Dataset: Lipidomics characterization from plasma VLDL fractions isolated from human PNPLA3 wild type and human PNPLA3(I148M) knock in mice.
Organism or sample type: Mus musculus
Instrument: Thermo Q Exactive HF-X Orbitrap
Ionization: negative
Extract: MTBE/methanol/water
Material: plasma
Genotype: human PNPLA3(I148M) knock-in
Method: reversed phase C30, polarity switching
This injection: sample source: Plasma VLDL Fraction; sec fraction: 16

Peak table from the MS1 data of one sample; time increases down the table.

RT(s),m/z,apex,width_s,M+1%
1217,301.5279,5.7e4,4,-
1218,385.9391,9.1e4,24,-
1218,346.9973,6.5e4,4,-
1219,358.0864,9.1e4,83,-
1219,514.9208,8.7e4,7,-
1219,586.8385,6.9e4,7,-
1220,228.9054,1.5e5,9,-
1220,278.1109,9.5e4,38,-
1220,514.8936,8.7e4,60,-
1220,241.0946,8.6e4,31,-
1221,852.9648,8.4e4,17,-
1222,467.9480,9.3e4,34,-
1222,397.3689,5.8e4,6,-
1223,212.9876,1.0e5,34,-
1223,538.9266,8.6e4,44,-
1224,743.5951,1.1e5,25,-
1224,793.6305,8.2e4,8,-
1226,840.9459,8.3e4,14,-
1227,344.0909,9.1e4,17,-
1227,500.9066,8.5e4,11,-
1227,264.9344,7.9e4,5,-
1227,536.9291,9.8e4,9,-
1227,247.7958,9.1e4,15,-
1228,249.2142,1.0e5,21,-
1228,249.1197,8.7e4,9,-
1228,304.1264,7.9e4,13,-
1228,719.5868,7.6e4,11,-
1229,709.6472,1.1e5,26,-
1229,492.8557,9.0e4,10,-
1229,486.9520,7.4e4,8,-
1229,456.8976,7.3e4,19,-
1229,399.1503,6.0e4,6,-
1230,266.9102,1.1e5,7,-
1230,640.5956,8.0e4,19,-
1230,521.9143,7.8e4,16,-
1230,276.1038,7.3e4,9,-
1231,386.1298,1.2e5,40,-
1231,219.0983,9.7e4,25,-
1231,248.7293,9.6e4,14,-
1231,798.6068,8.7e4,19,-
1231,458.8949,7.4e4,15,-
1231,471.4047,6.8e4,7,-
1231,490.8587,5.0e4,6,-
1232,995.8796,9.7e4,5,-
1232,623.5994,8.8e4,40,-
1232,208.0494,5.2e4,10,-
1233,249.0230,1.2e5,51,-
1233,467.9479,9.0e4,11,-
1233,208.0725,7.0e4,9,-
1233,586.8378,5.8e4,4,-
1234,654.8257,7.8e4,6,-
1234,249.0097,1.7e5,7,-
1234,510.8820,7.8e4,19,-
1234,567.5367,7.2e4,13,-
1235,511.4737,9.8e4,17,-
1235,568.8920,9.3e4,13,-
1235,346.9974,7.3e4,16,-
1235,269.1401,6.8e4,13,-
1236,301.5246,8.0e4,24,-
1236,279.1208,5.7e4,6,-
1237,225.8969,1.0e5,47,-
1237,372.1269,8.0e4,11,-
1238,756.9449,1.1e5,32,-
1238,262.1237,8.6e4,7,-
1238,257.1255,7.6e4,20,-
1239,317.9654,1.2e5,27,-
1239,385.1349,6.7e4,6,-
1239,535.9345,6.0e4,7,-
1240,375.1642,7.8e4,21,-
1240,229.1083,7.0e4,16,-
1240,489.9300,6.5e4,11,-
1240,285.9674,6.1e4,4,-
1241,247.0940,7.6e4,9,-
1242,333.9383,8.4e4,23,-
1242,539.5050,7.3e4,8,-
1242,345.9827,7.8e4,6,-
1242,798.6074,6.5e4,6,-
1243,427.1565,8.7e4,29,-
1243,838.9485,8.2e4,9,-
1243,538.9263,7.2e4,22,-
1243,342.0534,6.7e4,8,-
1244,536.9293,8.1e4,33,-
1245,262.0751,1.6e5,28,-
1245,224.8557,1.4e5,6,-
1246,565.5569,1.7e5,49,-
1246,266.9103,8.3e4,10,-
1247,551.5414,1.8e5,99,-
1247,582.9077,6.9e4,11,-
1248,723.6864,7.0e4,12,-
1248,624.8596,6.9e4,11,-
1248,212.9103,4.6e4,5,-
1249,331.1127,7.7e4,20,-
1249,594.9640,1.1e5,17,-
1249,346.9973,1.1e5,14,-
1249,492.8560,9.7e4,36,-
1249,668.6273,9.6e4,7,-
1249,303.1317,8.4e4,8,-
1249,300.9762,7.6e4,19,-
1249,525.4710,7.0e4,15,-
1249,471.9429,6.0e4,6,-
1250,536.8641,1.7e5,7,-
1250,204.9699,8.7e4,35,-
1250,625.5774,5.7e4,9,-
1251,514.8935,9.6e4,24,-
1251,362.9415,9.2e4,27,-
1251,279.0097,7.9e4,16,-
1251,472.9132,7.8e4,10,-
1251,763.6044,6.7e4,14,-
1252,372.1266,9.6e4,6,-
1252,588.8351,8.3e4,16,-
1252,400.9102,8.2e4,4,-
1252,315.1425,7.2e4,12,-
1253,505.9034,1.0e5,14,-
1253,457.1668,8.6e4,13,-
1253,556.8718,8.1e4,25,-
1254,248.8284,1.3e5,160,-
1254,442.8946,1.0e5,25,-
1254,314.1088,8.9e4,22,-
1254,542.8543,8.7e4,13,-
1254,580.5762,8.1e4,10,-
1254,357.2266,8.0e4,7,-
1254,421.9424,7.3e4,14,-
1254,238.0076,6.4e4,9,-
1255,649.6517,1.0e5,6,-
1255,719.5872,8.6e4,29,-
1255,286.1163,7.6e4,15,-
1255,239.1295,7.4e4,11,-
1255,737.5819,6.7e4,24,-
1255,568.8917,5.6e4,6,-
1256,224.8518,1.8e5,23,-
1256,466.9446,1.0e5,21,-
1256,439.8890,7.2e4,5,-
1256,358.0861,9.3e4,19,-
1256,457.3887,8.5e4,22,-
1256,494.8523,8.4e4,6,-
1256,229.1081,7.8e4,18,-
1256,622.8619,7.7e4,13,-
1256,387.1635,5.8e4,7,-
1256,301.5272,5.2e4,8,-
1257,371.1689,9.9e4,26,-
1257,264.9343,9.7e4,14,-
1257,241.0946,8.2e4,7,-
1257,249.1204,7.6e4,11,-
1258,584.9058,1.0e5,16,-
1258,522.9109,8.7e4,17,-
1258,385.1346,8.1e4,11,-
1258,203.0204,8.0e4,6,-
1259,294.1792,9.1e4,34,-
1259,249.2138,8.5e4,21,-
1259,269.1401,7.1e4,13,-
1259,535.9345,6.9e4,11,-
1260,224.8557,1.2e5,10,-
1260,365.1351,5.9e4,4,-
1260,402.9857,4.5e4,6,-
1261,300.1316,6.6e4,9,-
1262,838.9483,1.1e5,7,-
1262,372.1266,7.8e4,17,-
1263,243.0602,1.1e5,17,-
1263,568.8914,1.1e5,20,-
1263,539.5053,6.4e4,14,-
1263,751.7187,6.1e4,6,-
1264,249.0232,8.8e4,8,-
1264,608.8462,8.5e4,10,-
1264,793.6299,8.7e4,26,-
1265,604.8511,9.1e4,9,-
1266,620.8645,9.0e4,16,-
1266,212.9105,5.6e4,4,-
1267,668.6273,9.2e4,11,-
1267,618.8674,8.2e4,15,-
1267,453.1357,7.0e4,4,-
1267,594.9644,6.4e4,7,-
1268,375.1642,9.9e4,25,-
1268,400.1086,8.8e4,24,-
1268,231.0485,8.8e4,6,-
1268,342.0534,8.0e4,33,-
1269,303.1314,7.2e4,7,-
1270,253.0890,9.1e4,9,-
1270,249.1495,1.2e5,14,-
1270,635.6353,9.0e4,17,-
1270,294.0977,7.7e4,13,-
1270,649.6505,7.2e4,5,-
1270,301.5278,6.8e4,7,-
1271,460.8918,1.2e5,13,-
1271,239.1293,8.1e4,17,-
1271,514.4544,7.6e4,18,-
1271,402.8849,7.5e4,9,-
1271,567.5366,6.6e4,15,-
1272,467.9481,1.8e5,20,-
1272,540.8582,1.6e5,22,-
1272,294.1793,1.2e5,20,-
1272,557.9173,1.1e5,9,-
1272,439.8889,1.1e5,32,-
1272,586.8377,1.1e5,35,-
1272,257.1255,9.8e4,50,-
1272,511.4738,6.8e4,10,-
1273,250.9644,1.9e5,21,-
1273,484.9548,1.6e5,17,-
1273,224.8546,1.6e5,19,-
1273,514.8939,1.2e5,17,-
1273,510.8820,1.1e5,21,-
1273,212.9876,1.1e5,18,-
1273,401.9254,1.0e5,10,-
1273,249.1147,8.1e4,10,-
1273,469.9135,7.8e4,6,-
1273,402.9852,7.7e4,17,-
1273,494.8528,7.5e4,16,-
1273,344.0909,7.4e4,31,-
1274,385.9392,1.9e5,15,-
1274,248.7296,1.4e5,22,-
1274,466.9447,1.3e5,19,-
1274,346.9974,1.1e5,15,-
1274,535.9356,1.0e5,16,-
1274,292.0903,1.0e5,61,-
1274,329.1194,9.1e4,6,-
1274,471.4045,8.2e4,14,-
1274,472.9123,7.8e4,12,-
1274,590.8322,7.6e4,10,-
1275,353.9548,2.3e5,17,-
1275,569.5142,1.7e5,12,-
1275,852.9640,1.5e5,16,-
1275,500.9065,1.3e5,20,-
1275,264.9342,9.9e4,44,-
1275,486.9519,9.4e4,17,-
1275,854.9612,9.1e4,27,-
1275,505.9031,8.8e4,12,-
1275,490.8588,8.6e4,21,-
1275,507.8760,8.0e4,18,-
1275,343.9260,7.5e4,6,-
1275,212.9108,7.3e4,4,-
1275,557.5031,7.1e4,9,-
1275,724.8750,6.3e4,10,-
1276,399.9600,1.7e5,10,-
1276,656.8858,1.7e5,11,-
1276,313.0466,1.4e5,31,-
1276,751.7181,1.3e5,34,-
1276,514.9213,1.2e5,50,-
1276,508.8943,1.2e5,13,-
1276,456.8979,1.1e5,25,-
1276,362.9417,1.1e5,11,-
1276,421.9425,1.1e5,19,-
1276,219.0983,1.0e5,58,-
1276,556.8716,9.7e4,20,-
1276,293.1026,9.0e4,11,-
1276,582.8817,8.2e4,8,-
1276,457.1672,7.6e4,11,-
1277,482.9575,1.4e5,17,-
1277,578.8691,1.2e5,10,-
1277,458.8947,1.1e5,37,-
1277,588.8351,9.3e4,41,-
1277,489.9299,8.3e4,14,-
1277,333.9383,8.2e4,21,-
1277,357.0775,7.4e4,3,-
1277,550.8799,1.7e5,16,-
1277,204.9700,1.3e5,17,-
1277,285.9672,1.1e5,24,-
1277,221.1544,1.1e5,17,-
1277,262.1238,9.3e4,26,-
1277,548.8824,8.4e4,16,-
1277,399.1502,7.0e4,15,-
1277,508.8699,5.8e4,10,-
1277,504.8785,5.2e4,8,-
1278,468.9415,2.2e5,15,-
1278,793.6297,1.2e5,10,-
1278,331.1126,9.9e4,19,-
1279,247.7959,1.1e5,44,-
1279,536.8848,7.7e4,15,-
1279,454.4352,6.9e4,10,-
1279,247.9836,5.6e4,5,-
1281,266.9106,9.4e4,33,-
1282,386.1298,1.0e5,21,-
1282,208.0725,7.9e4,25,-
1282,574.8842,7.7e4,12,-
1283,212.9105,9.0e4,15,-
1283,253.0889,8.6e4,16,-
1283,763.6055,7.2e4,10,-
1283,679.6630,6.5e4,10,-
1284,249.0231,1.1e5,4,-
1284,455.4112,1.1e5,93,-
1284,286.1161,8.2e4,15,-
1284,427.1563,7.9e4,17,-
1285,756.9459,1.1e5,14,-
1285,622.8616,9.8e4,4,-
1285,724.8737,6.1e4,4,-
1285,620.8646,9.0e4,8,-
1285,333.9385,6.2e4,6,-
1285,1011.8711,4.9e4,7,101
1286,346.8722,1.3e5,11,-
1286,702.5877,7.3e4,13,-
1286,258.1212,6.8e4,7,-
1286,228.9819,4.7e4,9,-
1287,572.8877,1.5e5,57,-
1287,586.9036,1.2e5,15,-
1287,208.0493,8.0e4,23,-
1287,372.1265,6.6e4,11,-
1288,651.6306,1.0e5,12,-
1288,584.9061,8.2e4,17,-
1289,221.1541,7.2e4,11,-
1289,604.8516,6.8e4,10,-
1290,262.0751,1.3e5,6,-
1290,262.9895,1.1e5,49,-
1290,719.5863,1.0e5,19,-
1290,301.5266,7.5e4,31,-
1290,371.1687,6.3e4,9,-
1291,649.6511,7.5e4,20,-
1292,618.8679,8.2e4,19,-
1293,620.8641,1.1e5,6,-
1293,838.9486,1.1e5,17,-
1293,608.8461,7.0e4,13,-
1294,249.2139,8.5e4,7,-
1294,457.1667,7.9e4,4,-
1294,229.1078,5.6e4,4,-
1295,278.1108,9.7e4,65,-
1295,317.9656,9.0e4,14,-
1295,231.0485,7.3e4,18,-
1295,454.4357,6.7e4,10,-
1296,224.8526,1.7e5,23,-
1296,724.6901,7.9e4,7,-
1297,772.9584,2.2e5,11,-
1297,200.9190,1.2e5,15,-
1297,276.1037,1.0e5,77,-
1297,594.9635,9.4e4,44,-
1297,522.9116,7.7e4,3,-
1298,250.1588,1.3e5,46,-
1298,358.0859,1.0e5,58,-
1298,460.8914,8.6e4,6,-
1298,342.0538,8.3e4,4,-
1298,466.9445,7.0e4,16,-
1298,525.4710,6.9e4,5,-
1298,266.9102,6.5e4,7,-
1298,303.1318,6.2e4,8,-
1298,544.9667,6.0e4,10,-
1299,498.7847,1.7e5,9,-
1299,606.8488,1.1e5,23,-
1299,586.8378,1.0e5,14,-
1299,854.9614,8.7e4,14,-
1299,737.5810,8.1e4,10,-
1299,467.9482,7.0e4,5,-
1299,341.1083,6.3e4,7,-
1300,470.9390,1.8e5,30,-
1300,257.9395,9.6e4,10,-
1300,510.8820,9.1e4,4,-
1300,285.9674,8.7e4,13,-
1300,286.1164,6.5e4,14,-
1300,399.1500,6.4e4,8,-
1300,282.0872,6.2e4,7,-
1300,690.9555,2.2e5,18,-
1300,635.6360,1.1e5,25,-
1300,346.9974,9.7e4,9,-
1300,247.0940,9.0e4,42,-
1301,386.1297,1.2e5,21,-
1301,384.0836,1.0e5,95,-
1301,511.4737,9.6e4,51,-
1301,679.6618,8.8e4,14,-
1301,548.8834,8.0e4,9,-
1301,556.8714,7.2e4,18,-
1301,401.9251,5.6e4,7,-
1302,508.8942,9.2e4,9,-
1303,300.9762,1.1e5,24,-
1303,574.8849,6.9e4,11,-
1303,385.1478,6.3e4,5,-
1304,262.0750,1.8e5,20,-
1304,348.8700,1.7e5,13,-
1305,257.9395,2.1e5,4,-
1305,339.2001,5.9e4,7,-
1306,262.1238,7.5e4,13,-
1306,542.8551,5.8e4,12,-
1307,620.8643,1.1e5,43,-
1307,385.1347,8.9e4,33,-
1307,536.9296,6.3e4,19,-
1308,570.8901,1.3e5,43,-
1308,400.1089,7.7e4,34,-
1308,402.9851,7.4e4,16,-
1308,239.1292,6.9e4,6,-
1308,248.9369,1.4e5,8,-
1308,471.4043,9.9e4,22,-
1308,323.0362,7.6e4,8,-
1308,208.0725,7.2e4,11,-
1309,333.9383,8.9e4,12,-
1309,514.4546,8.0e4,7,-
1310,756.9448,9.1e4,5,-
1310,604.8509,8.1e4,5,-
1310,715.6142,6.4e4,5,-
1310,544.9665,6.2e4,11,-
1311,593.5886,1.6e5,61,46
1311,367.9070,1.2e5,111,-
1311,490.8583,7.4e4,7,-
1313,361.1483,7.6e4,14,-
1313,219.0982,7.6e4,13,-
1313,584.9058,7.0e4,14,-
1313,453.1358,6.1e4,6,-
1314,793.6293,1.0e5,16,-
1314,508.8935,8.6e4,12,-
1314,331.1126,8.1e4,14,-
1314,568.8922,6.2e4,11,-
1315,649.6507,8.2e4,17,-
1315,315.1425,7.9e4,7,-
1315,737.5820,7.4e4,5,-
1315,542.4859,8.1e4,17,-
1315,286.1162,7.2e4,11,-
1317,467.9478,9.6e4,5,-
